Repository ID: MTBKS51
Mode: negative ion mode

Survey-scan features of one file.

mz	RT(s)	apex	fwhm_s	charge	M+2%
1163.038	101	1.5e1	5	-	-
556.963	101	6.6e1	7	-	-
227.025	101	2.7e1	6	-	-
116.019	101	1.8e1	4	-	-
128.933	101	1.1e1	10	-	-
161.989	102	3.8e1	8	-	-
527.972	102	2.5e1	5	-	-
837.964	102	1.7e1	6	-	-
260.021	102	1.4e1	6	-	-
248.847	102	5.3e1	7	-	-
1159.020	102	4.2e1	5	-	-
225.987	102	2.1e1	4	-	-
241.007	102	1.9e1	7	-	-
399.992	102	1.5e1	4	-	-
667.959	102	1.3e1	4	-	-
912.991	102	9.0e0	6	-	-
195.034	103	5.0e1	7	-	-
290.990	103	4.1e1	6	-	-
773.962	103	2.2e1	4	-	-
347.909	103	1.7e1	4	-	-
345.913	104	4.9e1	5	-	-
819.030	104	4.7e1	6	-	-
266.896	104	3.8e1	6	-	-
542.012	104	3.3e1	4	-	-
822.139	104	2.3e1	8	-	-
632.985	104	1.8e1	7	-	-
751.047	104	1.8e1	5	-	-
1244.015	104	1.6e1	5	-	-
392.408	104	1.6e1	4	-	-
774.980	104	1.2e1	4	-	-
135.974	104	5.7e1	6	-	-
146.029	104	5.6e1	3	-	-
210.010	104	3.1e1	6	-	-
308.085	104	3.0e1	5	-	-
780.105	104	1.9e1	4	-	-
452.031	104	1.9e1	4	-	-
751.059	104	1.8e1	7	-	-
247.844	105	5.8e1	5	-	-
697.129	105	4.5e1	4	-	-
1224.033	105	4.4e1	6	-	-
867.958	105	3.1e1	5	-	-
457.994	105	2.1e1	7	-	-
183.016	105	1.8e1	5	-	-
550.102	105	1.7e1	4	-	-
752.034	105	1.6e1	4	-	-
1084.162	105	1.4e1	4	-	-
927.970	105	5.0e1	5	-	-
440.951	105	4.5e1	9	1	-
565.040	105	3.1e1	6	-	-
458.954	105	1.3e1	4	-	-
1302.331	105	1.3e1	3	-	-
196.892	106	1.4e1	4	-	-
116.926	107	1.7e1	3	-	-
620.024	107	1.3e1	3	-	-
631.179	107	3.0e1	3	-	-
615.048	107	1.1e1	3	-	-
1047.272	108	6.1e0	4	-	-
128.037	109	2.7e1	5	-	-
392.042	109	1.5e1	4	-	-
102.058	109	1.4e1	4	-	-
677.207	109	1.3e1	3	-	-
183.019	109	1.4e1	5	-	-
103.923	109	1.2e1	7	-	-
116.932	110	1.2e1	8	-	-
120.995	110	9.1e0	7	-	-
149.921	111	5.1e0	4	-	-
935.282	111	1.8e1	5	-	-
1241.345	112	9.1e0	4	-	-
383.121	113	2.0e1	5	-	-
520.079	113	7.1e0	5	-	-
775.184	113	7.1e0	3	-	-
180.069	113	5.9e1	4	-	-
665.062	113	5.8e1	3	-	-
344.040	113	3.1e1	4	-	-
309.122	113	2.3e1	3	-	-
163.041	113	6.6e0	4	-	-
117.021	114	2.9e1	3	-	-
761.983	114	6.1e0	4	-	-
809.249	114	5.6e1	4	-	-
137.010	114	4.8e1	32	-	-
389.047	114	4.4e1	6	-	-
405.078	114	1.2e1	5	-	-
712.132	114	7.1e0	5	-	-
381.054	114	5.1e0	5	-	-
719.226	115	2.9e1	4	-	-
1340.431	115	1.3e1	4	-	-
779.218	115	1.1e1	5	-	-
103.920	116	1.2e1	4	-	-
159.895	116	5.1e0	6	-	-
178.054	117	3.7e1	4	-	-
565.048	117	2.2e1	8	-	-
912.243	117	1.5e1	3	-	-
1709.550	118	7.1e0	4	-	-
340.100	118	2.1e1	5	-	-
620.031	118	1.0e1	3	-	-
130.090	119	2.6e1	3	-	-
116.931	119	1.7e1	5	-	-
1008.302	119	1.5e1	2	-	-
103.922	119	1.4e1	10	-	-
128.036	119	1.1e1	5	-	-
466.059	119	5.1e0	4	-	-
1241.355	120	1.9e1	4	-	-
134.869	120	7.1e0	3	-	-
1007.263	120	2.2e1	7	-	-
113.021	120	8.1e0	4	-	-
386.060	121	4.5e1	3	-	-
1133.355	121	1.2e1	5	-	-
1007.280	121	2.6e1	4	-	-
390.030	121	1.8e1	3	-	-
103.926	121	1.8e1	5	-	-
161.047	122	1.9e1	10	-	-
102.955	122	1.4e1	6	-	-
1161.863	122	1.0e1	5	-	-
162.898	122	7.1e0	4	-	-
611.147	123	4.1e1	7	-	-
1313.369	123	1.4e1	5	2	-
112.991	123	6.1e0	7	-	-
151.912	123	5.1e0	3	-	-
612.133	123	1.8e1	3	-	-
246.060	123	9.1e0	3	-	-
1691.494	123	7.1e0	9	-	-
1853.524	123	6.1e0	4	-	-
1467.431	124	1.4e1	4	-	-
494.068	124	5.1e0	4	-	-
130.089	124	2.7e1	3	-	-
230.010	124	1.1e1	4	-	-
360.004	124	9.1e0	3	-	-
102.950	125	2.2e1	12	-	-
146.943	125	1.3e1	4	-	-
134.987	125	6.1e0	4	-	-
1232.355	126	8.1e0	3	-	-
134.874	126	5.1e0	4	-	-
152.898	127	2.2e1	5	-	-
500.969	127	5.4e1	4	-	-
472.020	127	1.9e1	5	-	-
843.070	128	2.0e1	3	-	-
1385.445	128	1.0e1	4	-	-
1538.992	128	9.1e0	4	-	-
620.018	128	7.1e0	4	-	-
1385.388	128	1.0e1	9	-	-
162.889	128	8.1e0	5	-	-
145.933	129	9.0e0	4	-	-
1232.848	129	6.5e0	4	-	-
399.109	129	5.8e0	3	-	-
183.016	129	1.2e1	6	-	-
779.246	130	1.7e1	3	-	-
534.100	130	2.5e1	5	-	-
480.204	130	1.3e1	3	-	-
1079.316	130	6.1e0	4	-	-
452.043	131	1.6e1	5	-	-
1691.992	131	8.1e0	6	2	-
565.047	132	1.8e1	5	-	-
436.047	132	5.6e1	6	-	-
161.048	132	3.2e1	4	-	-
113.028	132	9.1e0	4	-	-
937.254	132	5.1e0	3	-	-
303.075	133	6.7e1	3	-	-
103.923	133	9.1e0	4	-	-
1167.341	133	5.1e0	3	-	-
809.253	133	2.6e1	3	-	-
388.046	135	5.2e1	7	-	-
522.933	136	4.7e1	2	1	-
555.992	136	4.1e1	2	-	-
168.895	136	3.0e1	3	-	-
839.993	136	2.7e1	5	-	-
636.975	136	3.0e1	4	-	-
864.015	136	1.5e1	3	-	-
1140.117	137	5.9e1	4	-	-
176.004	137	3.4e1	4	-	-
1269.065	137	3.3e1	4	-	-
101.026	137	2.8e1	6	-	-
301.009	137	1.6e1	4	-	-
1169.068	138	6.8e1	4	-	-
880.965	138	5.5e1	3	-	-
470.012	138	4.4e1	3	-	-
145.051	138	3.9e1	3	-	-
163.062	138	3.9e1	3	-	-
750.099	138	3.2e1	4	-	-
418.052	138	3.1e1	4	-	-
1590.155	138	3.1e1	4	-	-
178.985	138	2.5e1	3	-	-
792.162	138	2.2e1	4	-	-
893.975	138	1.5e1	3	-	-
276.996	138	3.8e1	4	-	-
620.892	138	3.4e1	4	-	-
789.027	138	2.8e1	6	-	-
840.018	138	2.7e1	4	-	-
1549.116	138	2.5e1	3	-	-
1137.185	138	2.4e1	3	-	-
1584.084	138	1.7e1	5	-	-
635.953	139	6.0e1	5	-	-
794.009	139	5.5e1	5	-	-
621.898	139	3.0e1	5	-	-
375.958	139	3.0e1	3	-	-
408.045	139	2.6e1	5	-	-
137.011	139	4.9e1	14	-	-
804.009	139	2.7e1	4	-	-
168.890	139	2.3e1	5	-	-
522.924	140	4.7e1	5	-	-
494.095	140	2.5e1	3	-	-
